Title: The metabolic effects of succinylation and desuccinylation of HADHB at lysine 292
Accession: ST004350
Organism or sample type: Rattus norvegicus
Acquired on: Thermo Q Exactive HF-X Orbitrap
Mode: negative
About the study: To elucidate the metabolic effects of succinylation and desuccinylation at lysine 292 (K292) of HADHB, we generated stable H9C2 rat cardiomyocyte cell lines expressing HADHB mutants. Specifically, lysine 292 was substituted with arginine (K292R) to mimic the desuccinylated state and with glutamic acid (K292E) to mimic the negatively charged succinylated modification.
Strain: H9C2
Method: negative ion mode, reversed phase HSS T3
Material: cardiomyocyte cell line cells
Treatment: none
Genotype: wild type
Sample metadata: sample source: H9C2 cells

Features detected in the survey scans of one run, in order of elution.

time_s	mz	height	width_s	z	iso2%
463	557.0608	5.8e5	6	-	-
464	391.2615	5.0e6	4	1	32
464	325.2732	2.5e6	5	-	-
464	375.1835	1.1e6	4	-	-
464	597.5090	5.6e5	3	-	-
464	200.0932	5.5e5	11	-	-
464	376.1869	4.9e5	3	-	-
464	339.3250	2.3e6	8	1	-
464	341.2693	1.7e6	13	-	-
464	310.2205	1.5e6	5	1	-
464	384.3123	1.2e6	5	-	-
464	443.0644	7.7e5	13	-	-
465	90.0085	3.7e6	5	-	-
465	92.0242	3.3e6	5	-	-
465	84.0080	2.0e6	8	-	-
465	124.0504	1.7e6	6	-	-
465	104.0244	1.6e6	5	-	-
465	122.0351	1.5e6	5	-	-
465	163.0615	1.3e6	16	-	-
465	93.0081	1.3e6	4	-	-
465	108.0192	1.1e6	5	-	-
465	106.0484	8.8e5	5	-	-
465	271.2090	7.3e5	14	-	-
465	94.0035	6.8e5	10	-	-
465	115.0389	6.8e5	14	-	-
465	173.0460	6.4e5	8	-	-
465	132.0195	6.2e5	7	-	-
465	120.0192	5.7e5	14	-	-
465	146.0352	5.2e5	12	-	-
465	129.0375	4.9e5	6	-	-
465	445.0630	4.9e5	12	-	-
465	136.0504	4.7e5	20	-	-
466	598.4958	8.4e5	16	-	-
466	108.0386	6.2e5	9	-	-
467	119.0338	6.3e6	4	-	-
467	91.0206	2.3e6	3	-	-
467	307.1219	1.9e6	4	1	-
467	121.0284	1.3e6	13	-	-
467	112.0505	1.3e6	5	-	-
467	114.0550	8.6e5	9	-	-
467	118.0498	6.6e5	9	-	-
467	95.0239	4.8e5	11	-	-
467	149.0088	4.9e6	5	-	-
467	365.3411	2.4e6	7	1	-
467	335.1533	2.3e6	4	1	-
467	387.1616	2.2e6	5	1	36
467	719.1479	1.9e6	5	1	70
467	167.0368	1.5e6	5	-	-
467	711.2897	7.4e5	4	-	-
468	314.0775	4.4e6	5	-	-
468	297.0468	2.8e6	5	1	-
468	315.0741	2.4e6	5	-	-
468	571.1115	2.1e6	4	1	71
468	93.0003	1.9e6	5	-	-
468	166.0392	1.8e6	5	-	-
468	225.0615	1.1e6	5	-	-
468	622.5407	6.1e5	9	-	-
468	790.5476	5.9e5	10	-	-
469	481.3287	2.1e6	4	1	-
469	340.2861	1.9e6	6	-	-
469	329.2323	1.1e6	15	-	-
469	141.0159	5.7e5	11	-	-
470	341.3078	8.1e5	5	-	-
470	172.0618	3.6e6	6	-	-
470	133.0507	3.4e6	4	-	-
470	171.0666	2.8e6	7	-	-
470	186.0772	2.5e6	6	-	-
470	159.0668	2.0e6	6	-	-
470	134.0348	1.9e6	5	-	-
470	91.0292	1.7e6	5	-	-
470	205.0726	1.7e6	13	-	-
470	104.0245	1.6e6	4	-	-
470	313.2370	1.5e6	5	-	-
470	225.0886	1.5e6	7	-	-
470	109.0395	1.3e6	6	-	-
470	148.0508	8.3e5	11	-	-
470	368.3167	6.8e5	4	-	-
470	147.0295	6.8e5	16	-	-
470	149.0460	6.4e5	13	-	-
470	175.0612	5.9e5	16	-	-
470	161.0823	5.7e5	14	-	-
470	187.0610	5.2e5	11	-	-
471	120.0557	3.0e6	6	-	-
471	293.2476	2.4e6	6	1	-
471	147.0666	2.4e6	5	-	-
471	132.0554	2.4e6	6	-	-
471	242.1763	1.2e6	5	-	-
471	536.5037	8.2e5	14	-	-
471	381.3361	8.1e5	4	-	-
471	301.0216	7.7e5	3	-	-
471	157.1220	6.8e5	5	-	-
472	596.5230	1.3e6	7	1	-
473	157.0511	5.1e6	6	-	-
473	118.0397	3.1e6	6	-	-
473	407.2474	3.1e6	5	1	14
473	116.0241	2.6e6	5	-	-
473	198.0782	1.7e6	6	-	-
473	158.0458	1.1e6	5	-	-
473	89.0134	1.0e6	4	-	-
473	188.0936	1.0e6	5	-	-
473	183.0666	9.0e5	5	-	-
473	571.4925	8.9e5	4	-	-
473	169.0513	7.7e5	4	-	-
473	173.0822	7.0e5	11	-	-
473	182.0460	7.0e5	11	-	-
473	106.0350	5.8e5	8	-	-
474	301.2372	7.4e5	5	-	-
474	390.2676	4.8e6	33	-	-
474	572.4797	4.4e6	12	-	-
474	323.2578	2.1e6	5	-	-
474	269.2114	1.8e6	18	-	-
474	313.2746	1.4e6	7	-	-
474	422.2225	7.7e5	8	-	-
474	583.0385	6.6e5	23	-	-
474	599.4974	6.3e5	17	-	-
474	358.2606	6.1e5	12	-	-
474	357.2654	5.3e5	4	-	-
474	502.3176	5.0e5	8	-	-
474	135.8938	5.0e5	25	-	-
475	474.3603	2.5e6	50	1	-
475	446.3306	2.2e6	39	1	-
475	406.2423	1.7e6	18	-	-
475	309.2430	1.5e6	5	-	-
475	472.3467	1.2e6	39	-	-
475	369.3010	9.3e5	8	-	-
475	279.2680	9.2e5	3	-	-
475	395.2609	7.7e5	14	-	-
475	396.2661	7.7e5	21	-	-
475	283.1108	6.8e5	18	-	-
475	518.3865	5.8e5	24	-	-
475	733.4986	5.6e5	8	-	-
475	798.5298	4.9e5	8	-	-
475	791.4791	4.8e5	11	-	-
476	337.3112	4.3e6	6	1	-
476	315.2536	3.3e6	6	1	-
476	291.2101	3.1e6	4	1	29
476	355.1576	2.5e6	3	-	-
476	339.2892	2.2e6	6	-	-
476	792.7467	1.8e6	5	1	-
476	392.2464	1.3e6	11	-	-
476	776.5508	1.3e6	12	-	-
476	719.4885	7.9e5	12	-	-
476	794.4996	6.7e5	9	-	-
476	721.4921	6.7e5	7	-	-
476	375.2575	6.3e5	24	-	-
476	416.2834	6.2e5	13	-	-
476	354.2468	5.7e5	15	-	-
477	771.5133	2.3e6	16	-	-
477	337.2751	1.9e6	8	-	-
477	573.4852	1.8e6	12	-	-
477	611.5254	1.8e6	5	-	-
477	354.3008	9.7e5	5	-	-
477	327.2888	6.9e5	7	-	-
477	431.0327	5.4e5	15	-	-
477	409.2726	5.2e5	5	-	-
477	397.3316	4.6e5	4	-	-
477	569.5131	3.2e6	4	-	-
477	574.4866	1.5e6	10	-	-
478	349.2519	3.4e6	3	-	-
478	391.2632	2.1e6	6	-	-
478	373.2956	1.8e6	4	-	-
478	351.2488	1.4e6	4	-	-
478	492.2997	1.1e6	11	-	-
478	393.2565	7.3e5	3	-	-
478	767.5460	5.1e5	22	-	-
479	355.2836	3.9e6	5	1	17
479	793.1675	1.7e6	6	-	-
479	410.2023	1.6e6	8	-	-
479	795.1623	1.5e6	6	1	-
479	345.2462	7.4e5	8	-	-
480	319.2642	3.7e6	4	1	-
480	413.2827	3.2e6	5	1	-
480	166.0396	1.4e6	7	-	-
480	537.4865	6.5e6	6	1	-
480	149.0088	2.8e6	8	-	-
480	373.0436	2.6e6	8	1	-
480	317.2242	2.2e6	5	-	-
480	371.0639	1.2e6	5	-	-
480	721.1287	9.7e5	7	1	82
480	298.0470	8.2e5	6	-	-
480	167.0367	7.9e5	9	-	-
480	225.0072	5.7e5	30	-	-
480	818.7580	5.6e5	5	-	-
480	299.0436	5.1e5	11	-	-
481	89.0233	3.9e6	5	-	-
481	351.1841	3.4e6	6	1	-
481	407.2585	8.3e5	11	-	-
481	300.0262	6.9e5	8	-	-
481	599.0722	6.1e5	10	-	-
481	588.4640	5.7e5	15	-	-
481	351.2882	5.0e5	6	-	-
482	327.2536	5.2e6	5	1	-
482	183.0039	8.0e5	11	-	-
482	490.3585	5.7e5	18	-	-
483	120.0555	4.4e6	3	-	-
483	186.0771	4.3e6	3	-	-
483	171.0666	3.9e6	3	-	-
483	147.0665	3.7e6	3	-	-
483	159.0669	3.3e6	3	-	-
483	134.0347	3.2e6	8	-	-
